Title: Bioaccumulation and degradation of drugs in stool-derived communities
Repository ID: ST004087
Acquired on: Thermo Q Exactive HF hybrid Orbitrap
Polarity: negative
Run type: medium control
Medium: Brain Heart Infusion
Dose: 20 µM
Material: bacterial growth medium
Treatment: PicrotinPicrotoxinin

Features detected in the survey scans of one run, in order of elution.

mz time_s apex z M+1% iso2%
182.118 56 2.5e5 - - -
253.093 56 2.3e5 - - -
298.177 56 2.2e5 - - -
201.038 57 1.4e6 - - -
115.020 57 1.3e6 - - -
173.045 57 1.3e6 - - -
179.056 57 1.3e6 - - -
186.045 57 1.2e6 - - -
87.008 57 1.0e6 - - -
232.975 57 9.8e5 - - -
353.135 57 9.0e5 - - -
281.099 57 8.9e5 - - -
460.230 57 8.3e5 - - -
366.177 57 7.9e5 - - -
94.994 57 6.0e5 - - -
99.925 57 4.4e5 - - -
316.151 57 4.3e5 - - -
211.008 57 4.3e5 - - -
302.065 57 4.2e5 - - -
308.135 57 4.0e5 - - -
415.220 57 4.0e5 - - -
89.260 57 3.9e5 - - -
88.788 57 3.8e5 - - -
128.071 57 3.4e5 - - -
278.981 57 3.3e5 - - -
363.141 57 3.1e5 - - -
146.082 57 2.9e5 - - -
223.020 57 2.8e5 - - -
410.249 57 2.5e5 - - -
172.007 57 2.3e5 - - -
269.006 57 1.4e5 - - -
354.204 57 1.4e6 - - -
254.080 57 1.1e6 - - -
316.121 57 1.1e6 - - -
330.167 57 1.0e6 - - -
202.072 57 8.4e5 - - -
290.034 57 6.7e5 - - -
160.061 57 5.8e5 - - -
263.125 57 5.5e5 - - -
332.096 57 5.5e5 - - -
80.964 57 4.7e5 - - -
318.137 57 4.1e5 - - -
276.055 57 3.4e5 - - -
256.077 57 2.8e5 - - -
255.026 57 2.6e5 - - -
191.014 57 2.0e5 - - -
229.033 57 5.9e5 - - -
395.149 57 3.1e5 - - -
337.030 57 2.6e5 - - -
258.008 57 2.5e5 - - -
241.974 57 2.2e5 - - -
315.125 57 2.2e5 - - -
305.023 57 2.1e5 - - -
147.098 58 5.6e5 - - -
152.986 58 3.7e5 - - -
71.013 58 3.7e5 - - -
381.130 58 3.4e5 - - -
408.168 58 2.2e5 - - -
260.970 58 1.1e6 - - -
257.947 58 5.8e5 - - -
118.045 58 5.1e5 - - -
438.217 58 4.3e5 - - -
176.997 58 4.3e5 - - -
232.028 58 3.0e5 - - -
392.204 59 7.9e5 - - -
117.374 59 6.9e5 - - -
98.024 59 6.2e5 - - -
260.023 59 3.9e5 - - -
289.969 59 2.2e5 - - -
231.012 59 8.7e5 - - -
265.093 59 3.0e5 - - -
185.006 59 2.7e5 - - -
165.022 59 5.4e5 - - -
287.957 59 2.8e5 - - -
409.246 60 1.1e6 - - -
347.194 60 8.1e5 - - -
235.046 60 7.4e5 - - -
472.230 60 7.1e5 - - -
390.180 60 5.2e5 - - -
273.002 60 4.8e5 - - -
350.138 60 3.6e5 - - -
216.944 60 1.4e6 - - -
220.065 60 7.2e5 - - -
209.070 60 5.8e5 - - -
271.963 60 5.0e5 - - -
345.094 60 4.2e5 - - -
313.102 60 4.2e5 - - -
341.088 60 3.8e5 - - -
269.034 60 3.7e5 - - -
345.039 60 3.7e5 - - -
182.118 60 3.5e5 - - -
112.963 60 3.1e5 - - -
191.014 60 2.2e5 - - -
116.664 61 1.2e6 - - -
117.375 61 1.1e6 - - -
236.089 61 5.6e5 - - -
446.214 61 3.7e5 - - -
206.915 61 3.5e5 - - -
273.017 61 3.5e5 - - -
132.867 61 3.1e5 - - -
216.087 61 2.8e5 - - -
337.093 61 2.4e5 - - -
298.177 61 2.0e5 - - -
89.007 61 1.4e6 - - -
73.040 61 4.6e5 - - -
223.020 61 3.0e5 - - -
89.029 61 2.9e5 - - -
323.014 61 2.3e5 - - -
412.122 61 1.9e5 - - -
355.207 62 2.5e5 - - -
227.067 62 4.0e5 - - -
274.120 62 3.8e5 - - -
187.941 62 3.0e5 - - -
502.288 62 2.8e5 - - -
337.029 62 2.6e5 - - -
122.975 62 2.4e5 - - -
449.204 62 2.3e5 - - -
146.027 62 1.6e5 - - -
215.104 62 5.8e5 - - -
273.073 62 5.6e5 - - -
263.044 62 3.9e5 - - -
174.096 62 3.4e5 - - -
114.019 62 2.7e5 - - -
347.146 62 2.4e5 - - -
244.119 62 1.8e5 - - -
253.083 62 1.5e5 - - -
152.035 63 6.1e5 - - -
329.191 63 5.2e5 - - -
92.995 63 2.6e5 - - -
319.039 63 1.5e5 - - -
317.099 63 1.2e5 - - -
343.151 63 1.2e6 1 15 -
226.072 63 1.1e6 1 14 -
128.931 63 8.6e5 - - -
399.189 63 7.7e5 1 28 -
365.097 63 3.6e5 - - -
397.034 63 3.4e5 - - -
179.997 63 2.3e5 - - -
501.200 64 5.9e5 1 33 -
231.068 64 2.3e5 - - -
80.964 64 1.8e5 - - -
433.177 64 1.7e5 - - -
204.981 64 1.7e5 - - -
209.045 64 1.5e5 - - -
212.038 64 1.3e5 - - -
425.241 64 1.1e6 1 30 -
470.172 64 5.6e5 1 20 -
535.187 64 2.0e5 - - -
320.099 64 1.9e5 - - -
466.231 64 1.7e5 - - -
117.375 64 1.5e5 - - -
165.066 64 3.7e5 - - -
293.076 64 2.9e5 - - -
453.163 64 2.5e5 - - -
112.963 64 2.3e5 - - -
193.995 64 2.1e5 - - -
96.959 64 2.0e5 - - -
428.167 64 1.7e5 - - -
507.153 64 1.6e5 - - -
226.085 65 5.5e5 - - -
473.165 65 3.2e5 - - -
261.065 65 2.4e5 - - -
438.200 65 1.7e5 - - -
111.007 65 1.4e5 - - -
504.160 65 1.3e5 - - -
153.066 65 2.3e5 - - -
134.053 65 1.5e5 - - -
226.040 65 1.2e5 - - -
519.159 66 6.3e5 1 27 -
181.098 66 6.3e5 - - -
325.013 66 3.8e5 - - -
148.069 66 3.7e5 - - -
283.130 66 2.9e5 - - -
315.120 66 2.6e5 - - -
143.034 66 2.4e5 - - -
130.992 66 1.8e5 - - -
233.084 66 1.7e5 - - -
566.284 66 1.7e5 - - -
232.932 66 1.5e5 - - -
224.142 66 1.4e5 - - -
295.130 66 1.3e5 - - -
205.009 66 1.3e5 - - -
148.062 66 8.1e5 - - -
212.104 66 6.8e5 - - -
475.181 66 1.9e5 - - -
487.187 67 1.3e6 1 22 -
147.029 67 1.3e6 1 6 -
101.024 67 7.3e5 - - -
84.950 67 3.4e5 - - -
472.188 67 1.6e5 - - -
207.051 67 1.4e5 - - -
272.162 67 1.3e5 - - -
509.169 67 1.3e5 - - -
600.271 67 1.2e5 - - -
455.216 67 1.2e6 1 22 -
202.108 67 8.0e5 1 10 -
225.023 67 3.9e5 - - -
327.029 67 2.9e5 - - -
167.082 67 2.5e5 - - -
228.100 67 2.4e5 - - -
263.081 67 2.1e5 - - -
477.197 67 1.8e5 - - -
161.026 67 1.3e5 - - -
255.135 67 1.2e5 - - -
290.034 68 3.7e5 - - -
206.013 68 1.9e5 - - -
317.136 68 2.3e5 - - -
295.053 68 1.7e5 - - -
174.077 69 1.3e6 1 9 -
61.987 69 5.6e5 - - -
230.067 69 5.0e5 - - -
186.077 69 2.6e5 - - -
316.065 69 2.3e5 - - -
169.061 69 2.1e5 - - -
238.049 69 2.1e5 - - -
256.119 69 2.0e5 - - -
430.184 69 1.5e5 - - -
265.068 69 1.3e5 - - -
111.008 69 1.2e5 - - -
168.066 69 1.1e6 1 11 -
171.946 69 3.1e5 - - -
179.038 69 3.1e5 - - -
142.050 69 2.9e5 - - -
196.072 69 2.4e5 - - -
201.051 69 2.3e5 - - -
126.055 69 1.3e5 - - -
162.839 69 1.3e5 - - -
197.012 69 1.2e5 - - -
376.165 69 5.3e5 - - -
248.078 69 2.1e5 - - -
157.011 69 1.8e5 - - -
182.093 70 3.7e5 - - -
326.111 70 1.9e5 - - -
273.146 70 1.8e5 - - -
211.072 70 1.3e6 - - -
269.115 70 2.2e5 - - -
279.018 70 1.6e5 - - -
138.055 70 1.4e5 - - -
160.841 70 1.4e5 - - -
229.083 70 1.3e5 - - -
210.088 70 1.2e5 - - -
175.061 71 5.6e5 - - -
203.997 71 3.9e5 - - -
403.184 71 2.3e5 - - -
227.044 71 1.8e5 - - -
424.150 71 1.7e5 - - -
377.168 71 1.4e5 - - -
258.092 71 2.8e5 - - -
117.042 71 2.8e5 - - -
310.096 71 2.5e5 - - -
335.092 71 2.2e5 - - -
296.125 71 1.4e5 - - -
113.008 71 1.4e5 - - -
164.035 71 1.6e5 - - -
378.162 71 1.6e5 - - -
389.147 71 1.5e5 - - -
213.124 72 6.5e5 - - -
204.041 72 1.1e6 1 11 -
80.916 72 7.6e5 - - -
78.918 72 6.3e5 - - -
454.182 72 1.6e5 - - -
185.056 72 1.3e5 - - -
364.152 73 2.0e5 - - -
160.051 73 1.4e5 - - -
239.077 74 1.5e5 - - -
195.051 74 3.1e5 - - -
102.055 74 1.3e6 1 7 -
320.125 74 5.3e5 1 17 -
345.121 74 5.1e5 - - -
149.045 74 4.7e5 - - -
226.120 74 4.2e5 - - -
113.024 74 2.7e5 - - -
140.985 74 2.1e5 - - -
299.115 75 1.3e6 1 18 -
257.114 75 5.7e5 - - -
341.192 75 3.9e5 - - -
131.034 75 2.5e5 - - -
321.071 75 2.2e5 - - -
309.028 75 2.2e5 - - -
502.231 75 2.2e5 - - -
356.044 75 2.1e5 - - -
333.083 75 1.8e5 - - -
354.046 75 1.8e5 - - -
230.970 75 1.5e5 - - -
362.111 75 1.3e5 - - -
289.002 75 6.8e5 - - -
61.987 75 5.7e5 - - -
381.039 75 5.2e5 1 24 -
379.041 75 5.1e5 - - -
309.046 75 2.6e5 - - -
527.227 75 2.2e5 - - -
444.182 75 1.6e5 - - -
228.972 75 1.5e5 - - -
270.073 75 1.4e5 - - -
435.189 76 3.5e5 1 27 -
373.173 76 3.4e5 - - -
226.986 76 3.1e5 - - -
224.988 76 3.0e5 - - -
311.044 76 2.3e5 - - -
227.038 76 2.2e5 - - -
259.055 76 1.7e5 - - -
568.300 76 1.5e5 - - -
280.104 76 1.4e5 - - -
276.120 76 2.4e5 - - -
215.067 76 1.4e5 - - -
185.022 76 1.2e5 - - -
287.004 77 6.7e5 1 14 -
338.136 77 1.5e5 - - -
187.072 77 1.3e5 - - -
177.040 77 5.6e5 - - -
163.007 77 1.5e5 - - -
275.981 77 1.4e5 - - -
307.003 77 1.2e5 - - -
314.172 77 5.9e5 - - -
182.045 77 5.4e5 - - -
309.098 77 2.1e5 - - -
198.038 77 1.8e5 - - -
450.189 77 1.5e5 - - -
471.247 77 1.3e5 - - -
380.146 78 4.7e5 1 25 -
307.030 78 2.5e5 - - -
261.109 78 1.9e5 - - -
196.061 78 1.6e5 - - -
115.920 78 1.0e6 - - -
358.162 78 2.7e5 - - -
298.685 78 1.5e5 - - -
182.824 78 1.5e5 - - -
229.976 78 1.3e5 - - -
208.786 78 1.3e5 - - -
250.739 79 4.1e5 - - -
394.099 79 3.9e5 - - -
285.708 79 1.6e5 - - -
396.096 79 4.1e5 - - -
252.737 79 3.0e5 - - -
251.023 79 2.2e5 - - -
108.045 79 1.3e5 - - -
345.719 79 1.2e5 - - -
301.769 79 1.2e5 - - -
377.603 79 1.2e5 - - -
329.014 80 4.0e5 1 22 -
130.025 80 3.4e5 - - -
197.093 80 3.2e5 - - -
295.030 80 2.5e5 - - -
297.028 80 2.4e5 - - -
206.789 80 2.3e5 - - -
289.012 80 1.8e5 - - -
222.765 80 1.5e5 - - -
420.114 80 1.5e6 1 18 99
243.099 80 1.0e6 - - -
204.051 80 5.3e5 - - -
296.687 80 4.9e5 - - -
294.689 80 4.7e5 - - -
331.012 80 4.7e5 - - -
199.108 80 3.5e5 - - -
248.741 80 1.9e5 - - -
375.605 80 1.9e5 - - -
331.655 80 1.9e5 - - -
335.110 80 1.9e5 - - -
204.791 80 1.9e5 - - -
373.607 80 1.8e5 - - -
329.658 80 1.6e5 - - -
287.705 80 1.5e5 - - -
268.019 80 1.3e5 - - -
339.119 80 1.3e5 - - -
341.054 80 1.3e5 - - -
171.041 80 6.5e5 - - -
61.987 80 6.1e5 - - -
283.978 80 6.1e5 - - -
285.976 80 5.2e5 - - -
423.116 80 2.9e5 - - -
292.691 80 1.7e5 - - -
505.168 80 1.6e5 - - -
507.165 80 1.6e5 - - -
290.136 80 1.5e5 - - -
128.959 80 1.4e5 - - -
341.016 80 1.3e5 - - -
239.004 81 5.4e5 - - -
250.057 81 4.1e5 - - -
241.002 82 5.1e5 - - -
356.147 82 2.0e5 - - -
61.987 82 6.9e5 - - -
305.014 82 2.5e5 - - -
409.173 82 1.3e5 - - -
253.093 83 1.6e6 1 10 -
115.920 83 1.2e6 - - -
387.189 83 4.3e5 - - -
477.199 83 3.8e5 - - -
489.200 83 3.1e5 1 35 -
307.012 83 2.6e5 - - -
432.163 83 2.5e5 - - -
511.183 83 1.8e5 - - -
116.920 83 1.6e5 - - -
337.004 83 1.3e5 - - -
219.077 83 7.5e5 - - -
453.200 83 7.3e5 1 26 -
82.953 83 6.6e5 - - -
475.184 83 5.6e5 1 27 -
183.113 83 5.0e5 - - -
202.018 83 3.4e5 - - -
181.098 83 3.1e5 - - -
